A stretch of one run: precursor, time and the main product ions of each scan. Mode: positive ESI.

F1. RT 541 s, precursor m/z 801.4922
133.0860   3 / 146.9816   4 / 155.1413   2 / 171.1346   5 / 183.1736   2 /
184.0726   57 / 185.0760   3 / 199.1686   35 / 200.1715   4 / 227.2005   38 /
228.2030   6 / 255.2322   5 / 256.2349   2 / 361.2742   2 / 393.2128   1 /
437.2373   2 / 603.5338   1 / 617.5534   1 / 619.4814   2 / 620.4797   2 /
743.4689   1 / 747.4942   1 / 798.4719   1 / 798.9888   2 / 799.4902   2 /
801.4896   100

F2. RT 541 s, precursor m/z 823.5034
89.0588   1 / 109.1029   1 / 133.0859   4 / 155.1416   2 / 171.1372   10 /
177.1121   2 / 183.1736   1 / 184.0729   34 / 185.0780   2 / 199.1688   27 /
200.1726   6 / 227.1993   29 / 228.2025   6 / 255.2316   11 / 256.2318   2 /
305.1541   1 / 305.9827   1 / 387.2941   2 / 393.2085   1 / 437.2325   2 /
525.2911   2 / 779.4758   1 / 801.4803   1 / 820.6160   1 / 821.0021   1 /
821.4838   1 / 821.6083   1 / 823.5017   100

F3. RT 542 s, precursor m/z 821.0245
89.0595   3 / 133.0871   5 / 171.1373   16 / 184.0733   100 / 185.0760   7 /
199.1686   39 / 200.1707   5 / 227.2010   44 / 228.2016   8 / 255.2315   18 /
256.2353   4 / 393.2098   2 / 506.3526   2 / 818.5317   3 / 818.5946   4 /
821.0126   2

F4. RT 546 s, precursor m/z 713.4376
124.9971   3 / 133.0843   3 / 171.1396   3 / 184.0731   100 / 185.0750   6 /
199.1687   16 / 227.2007   16 / 228.2039   2 / 255.2299   4 / 337.2676   3 /
575.5021   17 / 576.5071   6 / 713.4356   55

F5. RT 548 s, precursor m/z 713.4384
184.0732   100 / 185.0760   7 / 199.1687   11 / 227.2004   10 / 228.2048   2 /
255.2313   3 / 575.5043   15 / 576.5117   5 / 713.4368   44

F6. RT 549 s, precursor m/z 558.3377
171.1371   19 / 227.2008   25 / 228.2090   4 / 558.3358   100

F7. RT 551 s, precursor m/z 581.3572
89.0627   1 / 109.1007   1 / 133.0835   1 / 227.1997   1 / 311.2943   29 /
312.2950   8 / 347.1626   1 / 349.1813   1 / 391.1933   2 / 435.2185   1 /
479.2461   2 / 523.2785   1 / 579.3616   1 / 581.3586   100

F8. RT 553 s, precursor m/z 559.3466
87.0444   2 / 171.1389   2 / 311.2937   35 / 312.2961   11 / 559.3448   100

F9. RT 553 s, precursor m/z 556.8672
89.0599   5 / 133.0866   5 / 227.1939   7 / 311.2944   100 / 312.2984   27 /
349.1815   7

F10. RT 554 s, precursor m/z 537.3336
171.1400   4 / 184.0716   3 / 227.2000   3 / 311.2970   39 / 312.3000   5 /
537.3316   100

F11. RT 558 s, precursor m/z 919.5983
89.0592   3 / 133.0853   4 / 171.1361   1 / 177.1105   1 / 183.1714   1 /
184.0656   1 / 199.1664   2 / 227.2009   50 / 228.2037   7 / 229.2052   1 /
255.2320   2 / 271.2241   1 / 311.2933   7 / 312.2984   4 / 349.1792   1 /
393.2098   1 / 437.2326   1 / 481.2599   2 / 525.2894   1 / 531.3427   1 /
655.5670   2 / 656.5812   2 / 707.4620   1 / 915.0919   1 / 917.5798   32 /
917.8821   1 / 919.5961   100

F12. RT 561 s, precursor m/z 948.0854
89.0604   2 / 133.0869   5 / 183.1741   3 / 199.1693   4 / 227.2003   86 /
228.2042   13 / 255.2301   3 / 525.2843   2 / 945.1000   4 / 945.6034   5 /
946.1035   3 / 948.0847   100

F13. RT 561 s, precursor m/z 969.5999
89.0602   2 / 133.0860   6 / 177.1109   2 / 183.1742   2 / 199.1670   4 /
200.1737   2 / 227.2003   86 / 228.2041   14 / 255.2323   6 / 271.2302   2 /
437.2345   2 / 525.2903   2 / 531.3474   3 / 575.3780   2 / 619.4028   2 /
663.4253   2 / 904.0566   2 / 958.6068   2 / 967.1168   6 / 967.6128   8 /
969.5965   100

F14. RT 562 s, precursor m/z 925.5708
89.0604   2 / 133.0847   5 / 177.1111   2 / 183.1731   3 / 199.1680   3 /
227.2004   91 / 228.2039   15 / 255.2310   4 / 923.0887   5 / 923.5931   5 /
925.5698   100

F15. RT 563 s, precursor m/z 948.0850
89.0599   2 / 133.0845   4 / 177.1106   2 / 183.1733   3 / 199.1694   4 /
227.2003   79 / 228.2048   15 / 255.2313   4 / 437.2360   2 / 481.2627   2 /
569.3145   2 / 575.3766   2 / 882.0418   2 / 937.0927   2 / 945.1022   3 /
945.6003   6 / 946.0852   2 / 948.0851   100

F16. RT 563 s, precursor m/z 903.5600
89.0599   2 / 133.0850   5 / 177.1115   2 / 183.1743   3 / 184.0735   2 /
199.1678   3 / 227.2004   84 / 228.2037   16 / 229.2068   2 / 255.2309   3 /
437.2357   2 / 603.5356   4 / 627.5328   5 / 628.5399   2 / 901.0797   4 /
901.5706   5 / 903.5571   100

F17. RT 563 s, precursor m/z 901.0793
89.0597   2 / 133.0861   6 / 177.1111   4 / 183.1751   3 / 199.1685   4 /
227.2004   100 / 228.2036   16 / 255.2314   4 / 627.5320   5 / 901.0752   3

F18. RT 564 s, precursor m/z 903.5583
89.0601   2 / 133.0855   4 / 177.1115   2 / 183.1721   3 / 184.0719   2 /
199.1704   4 / 227.2000   77 / 228.2044   14 / 229.2071   2 / 255.2324   4 /
481.2613   2 / 531.3514   2 / 575.3721   2 / 603.5344   4 / 627.5370   3 /
628.5393   2 / 901.0760   3 / 901.5771   3 / 903.5569   100

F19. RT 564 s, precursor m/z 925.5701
89.0608   2 / 133.0855   6 / 171.1380   2 / 177.1124   2 / 183.1747   3 /
184.0733   2 / 199.1691   5 / 227.2000   68 / 228.2036   12 / 229.2074   2 /
255.2307   5 / 283.2628   2 / 437.2369   2 / 481.2589   2 / 487.3285   2 /
525.2878   2 / 531.3553   2 / 569.3215   2 / 575.3749   1 / 619.4011   2 /
627.5338   2 / 663.4277   2 / 707.4571   2 / 859.5287   2 / 923.0886   3 /
923.5872   3 / 925.5692   100

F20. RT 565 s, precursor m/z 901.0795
89.0602   2 / 133.0849   6 / 177.1116   2 / 183.1742   3 / 184.0735   2 /
199.1696   5 / 227.2001   100 / 228.2028   15 / 255.2301   5 / 603.5328   3 /
627.5372   4 / 901.0776   4

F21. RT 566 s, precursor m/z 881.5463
133.0857   3 / 177.1122   2 / 183.1744   3 / 199.1690   4 / 227.2005   76 /
228.2040   14 / 255.2307   3 / 627.5361   2 / 879.0651   3 / 879.5614   3 /
881.5436   100

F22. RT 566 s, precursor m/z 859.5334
133.0853   4 / 183.1758   3 / 184.0743   2 / 199.1702   3 / 227.2004   77 /
228.2038   14 / 229.2053   2 / 255.2311   4 / 857.0515   3 / 857.5477   2 /
859.5313   100

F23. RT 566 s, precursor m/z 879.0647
89.0601   2 / 133.0860   5 / 177.1115   3 / 183.1742   3 / 184.0747   2 /
199.1696   5 / 227.2005   100 / 228.2037   17 / 255.2306   5 / 525.2880   2 /
603.5333   11 / 604.5406   6 / 879.0652   3

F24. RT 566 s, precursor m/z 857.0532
89.0598   2 / 133.0857   5 / 177.1126   2 / 183.1757   3 / 184.0735   3 /
199.1696   4 / 227.2004   100 / 228.2042   16 / 255.2310   4 / 857.0543   3

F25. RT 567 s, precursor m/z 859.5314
133.0854   3 / 183.1731   3 / 184.0740   2 / 199.1694   3 / 227.2003   71 /
228.2032   11 / 255.2307   4 / 531.3536   1 / 857.0517   2 / 857.5495   2 /
859.5308   100

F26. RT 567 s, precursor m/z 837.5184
133.0861   3 / 177.1125   2 / 183.1736   2 / 184.0723   11 / 199.1689   2 /
227.2004   74 / 228.2036   12 / 229.2071   2 / 255.2324   3 / 655.5672   3 /
835.0309   2 / 835.5393   2 / 837.5179   100

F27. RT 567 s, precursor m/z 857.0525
89.0600   2 / 133.0860   5 / 177.1115   2 / 183.1754   3 / 184.0721   3 /
199.1693   5 / 227.2003   100 / 228.2040   16 / 255.2312   5 / 481.2649   2

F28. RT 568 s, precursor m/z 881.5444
133.0847   4 / 171.1373   3 / 183.1732   2 / 184.0737   3 / 199.1694   4 /
227.2004   63 / 228.2034   9 / 229.2060   2 / 255.2308   6 / 283.2624   3 /
307.2999   1 / 341.3037   1 / 393.2101   2 / 437.2331   2 / 481.2638   2 /
487.3210   1 / 525.2875   2 / 531.3515   2 / 569.3125   1 / 604.5392   3 /
611.5412   3 / 627.5355   4 / 663.4301   2 / 815.5016   2 / 879.0655   2 /
879.5540   2 / 881.5432   100

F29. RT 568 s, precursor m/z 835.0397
133.0854   6 / 177.1111   2 / 183.1748   4 / 184.0729   17 / 199.1688   5 /
227.2001   100 / 228.2032   17 / 229.2068   2 / 255.2305   5

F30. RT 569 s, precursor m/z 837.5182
133.0851   3 / 183.1742   3 / 184.0724   12 / 199.1684   4 / 227.2000   68 /
228.2035   13 / 255.2305   4 / 655.5668   2 / 834.5999   2 / 835.5379   2 /
837.5173   100

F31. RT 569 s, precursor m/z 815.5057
133.0855   2 / 183.1738   3 / 184.0731   30 / 185.0749   2 / 199.1691   3 /
227.2004   69 / 228.2039   10 / 255.2308   3 / 629.5513   1 / 815.5043   100

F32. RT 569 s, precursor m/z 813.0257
133.0860   5 / 146.9808   3 / 183.1739   5 / 184.0730   43 / 199.1690   4 /
227.2002   100 / 228.2034   18 / 255.2307   5 / 626.5186   2 / 809.5876   2 /
810.5920   2

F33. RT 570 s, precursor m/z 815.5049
89.0597   2 / 109.1018   1 / 133.0853   2 / 146.9806   1 / 183.1743   3 /
184.0729   31 / 185.0765   2 / 199.1697   4 / 227.2003   62 / 228.2033   10 /
255.2318   4 / 437.2354   1 / 757.5150   2 / 815.5044   100

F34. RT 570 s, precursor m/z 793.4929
184.0730   100 / 185.0759   7 / 227.2002   32 / 228.2037   5 / 793.4912   54

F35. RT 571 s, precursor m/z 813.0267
133.0858   6 / 146.9806   6 / 183.1730   5 / 184.0728   48 / 199.1682   5 /
227.2001   100 / 228.2034   15 / 255.2315   6 / 437.2365   2 / 626.5187   3 /
627.5259   2 / 750.5067   3 / 755.4946   2 / 757.5147   3 / 809.5884   4 /
810.5925   4

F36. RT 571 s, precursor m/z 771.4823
184.0730   100 / 185.0761   6 / 227.2003   25 / 228.2034   4 / 768.5884   8 /
769.5939   5 / 771.4775   42

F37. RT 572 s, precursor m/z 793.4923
184.0730   100 / 185.0759   6 / 227.2001   26 / 228.2037   4 / 790.5751   2 /
793.4910   42

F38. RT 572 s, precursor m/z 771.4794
184.0730   100 / 185.0759   7 / 227.2003   26 / 228.2035   4 / 768.5899   8 /
769.5937   5 / 771.4779   44

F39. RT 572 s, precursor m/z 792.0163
184.0730   100 / 185.0762   9 / 186.0777   2 / 227.2005   22 / 228.2043   3 /
603.5353   5 / 604.5389   3 / 788.6050   3

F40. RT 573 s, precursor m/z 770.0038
184.0730   100 / 185.0754   8 / 227.2003   23 / 228.2040   4 / 625.5192   2 /
626.5216   2

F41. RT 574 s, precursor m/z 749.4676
95.0857   2 / 109.1000   2 / 121.1010   2 / 131.0857   2 / 133.0874   2 /
133.0982   2 / 183.1750   2 / 184.0733   56 / 185.0773   5 / 199.1706   2 /
203.1801   2 / 227.2004   48 / 228.2037   8 / 255.2334   3 / 266.2841   2 /
279.2687   5 / 361.2739   20 / 362.2781   5 / 364.2617   8 / 387.2891   50 /
388.2936   11 / 390.2778   3 / 605.5483   8 / 606.5502   3 / 609.5242   8 /
610.5262   3 / 746.5714   2 / 749.4658   100

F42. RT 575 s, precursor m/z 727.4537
124.9994   2 / 184.0731   100 / 185.0764   3 / 227.2007   27 / 228.2051   5 /
279.2684   2 / 339.2897   16 / 340.2923   3 / 361.2737   14 / 362.2775   3 /
364.2614   3 / 390.2753   3 / 583.5094   2 / 724.6014   4 / 727.4524   55

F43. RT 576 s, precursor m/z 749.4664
95.0858   3 / 119.0855   2 / 121.1023   2 / 133.0997   2 / 135.1167   3 /
184.0732   75 / 185.0767   8 / 186.0784   2 / 199.1706   3 / 203.1801   2 /
227.2004   40 / 228.2033   9 / 255.2311   3 / 266.2826   3 / 279.2672   5 /
305.2829   2 / 361.2733   25 / 362.2770   5 / 364.2596   9 / 384.3246   2 /
387.2896   53 / 388.2919   12 / 390.2759   5 / 605.5492   10 / 606.5532   4 /
609.5236   8 / 610.5288   3 / 749.4650   100

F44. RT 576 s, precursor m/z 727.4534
184.0731   100 / 185.0770   4 / 227.1999   28 / 228.2048   4 / 279.2689   2 /
339.2889   18 / 340.2938   4 / 361.2744   14 / 362.2780   5 / 364.2607   3 /
390.2776   4 / 724.6055   5 / 727.4521   62

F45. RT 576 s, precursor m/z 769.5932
184.0729   100 / 185.0762   7 / 227.2002   6 / 625.5176   4 / 766.5679   2 /
769.5942   3

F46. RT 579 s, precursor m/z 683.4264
100.1127   3 / 171.1384   1 / 183.1746   2 / 184.0740   2 / 227.2000   36 /
228.2058   4 / 255.2327   3 / 364.3560   5 / 365.3628   3 / 381.3829   23 /
382.3894   4 / 645.6318   19 / 646.6320   9 / 647.6425   2 / 663.6343   3 /
683.4261   100

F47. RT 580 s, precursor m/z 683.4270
109.1026   2 / 183.1722   2 / 199.1677   4 / 227.2019   41 / 228.2052   7 /
255.2345   2 / 381.3829   6 / 437.2308   2 / 645.6288   6 / 683.4265   100

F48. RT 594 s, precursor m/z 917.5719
89.0599   1 / 133.0852   4 / 177.1133   2 / 183.1727   1 / 199.1695   3 /
211.2050   1 / 227.2005   33 / 228.2040   5 / 255.2317   35 / 256.2347   6 /
257.2365   1 / 283.2622   4 / 349.1791   1 / 437.2312   2 / 481.2620   1 /
515.3597   1 / 525.2858   1 / 559.3784   1 / 611.5385   1 / 612.5421   1 /
655.5670   2 / 656.5629   2 / 830.0279   1 / 907.0866   1 / 907.5844   1 /
915.0876   3 / 915.5863   3 / 917.5724   100

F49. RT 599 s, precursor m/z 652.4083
199.1683   8 / 227.2001   49 / 228.2000   10 / 255.2323   12 / 256.2364   3 /
652.4074   100

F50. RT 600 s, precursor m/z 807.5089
146.9808   8 / 184.0731   100 / 185.0757   4 / 227.2010   24 / 228.2045   5 /
255.2318   22 / 256.2342   4 / 621.4854   7 / 622.4886   4 / 625.5187   3 /
745.4798   4 / 746.4808   3 / 804.5505   7 / 805.5557   5 / 807.5071   92

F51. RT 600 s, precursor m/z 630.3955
184.1767   1 / 199.1692   5 / 200.1746   1 / 227.2000   39 / 228.2036   5 /
255.2302   4 / 341.3035   1 / 575.3789   1 / 617.3820   1 / 627.5365   1 /
628.5511   1 / 630.3943   100

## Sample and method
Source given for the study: food metagenome
Instrument: maXis
Preparation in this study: Standard ethanol extraction; C18 reversed-phase UHPLC; Bruker maXis Impact Q-TOF, positive polarity data-dependent MS/MS.
Extract: ethanol
Method: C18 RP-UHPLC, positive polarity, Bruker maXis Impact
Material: honey maple turkey
Data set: GFOP - Food - Plate5 meat
